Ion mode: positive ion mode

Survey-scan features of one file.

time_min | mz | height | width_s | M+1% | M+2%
5.53 | 331.079 | 6.9e1 | 5 | - | -
5.55 | 754.252 | 4.9e1 | 4 | - | -
5.55 | 115.969 | 1.6e1 | 5 | - | -
5.56 | 102.015 | 1.5e1 | 6 | - | -
5.56 | 801.233 | 2.4e1 | 4 | - | -
5.57 | 835.265 | 6.4e1 | 3 | - | -
5.57 | 145.930 | 1.6e1 | 4 | - | -
5.58 | 177.055 | 4.3e1 | 8 | - | -
5.59 | 666.220 | 4.1e1 | 3 | - | -
5.59 | 635.287 | 3.0e1 | 3 | - | -
5.60 | 271.190 | 5.3e1 | 3 | - | -
5.60 | 112.961 | 1.6e1 | 4 | - | -
5.60 | 433.129 | 1.3e1 | 6 | - | -
5.61 | 128.952 | 6.4e1 | 42 | - | -
5.61 | 625.155 | 2.8e1 | 4 | - | -
5.61 | 100.506 | 1.5e1 | 5 | - | -
5.62 | 115.965 | 1.7e1 | 4 | - | -
5.62 | 177.053 | 2.3e1 | 5 | - | -
5.62 | 742.236 | 1.2e1 | 5 | - | -
5.63 | 591.206 | 2.6e1 | 2 | - | -
5.64 | 141.958 | 3.8e1 | 10 | - | -
5.65 | 141.962 | 3.9e1 | 7 | - | -
5.66 | 565.147 | 1.8e1 | 5 | - | -
5.66 | 171.991 | 1.8e1 | 4 | - | -
5.66 | 355.115 | 1.5e1 | 4 | - | -
5.67 | 802.223 | 1.4e1 | 3 | - | -
5.67 | 771.244 | 4.4e1 | 7 | 37 | -
5.67 | 158.003 | 2.8e1 | 5 | - | -
5.68 | 186.955 | 3.7e1 | 4 | - | -
5.71 | 433.136 | 6.5e1 | 5 | - | -
5.71 | 739.185 | 4.8e1 | 3 | - | -
5.71 | 127.040 | 4.2e1 | 4 | - | -
5.71 | 452.157 | 3.7e1 | 3 | - | -
5.71 | 145.047 | 2.8e1 | 4 | - | -
5.71 | 504.052 | 2.6e1 | 3 | - | -
5.71 | 592.221 | 2.1e1 | 2 | - | -
5.73 | 537.233 | 3.4e1 | 3 | - | -
5.73 | 182.976 | 1.3e1 | 4 | - | -
5.74 | 331.075 | 3.7e1 | 9 | - | -
5.75 | 1211.184 | 7.0e1 | 5 | 61 | -
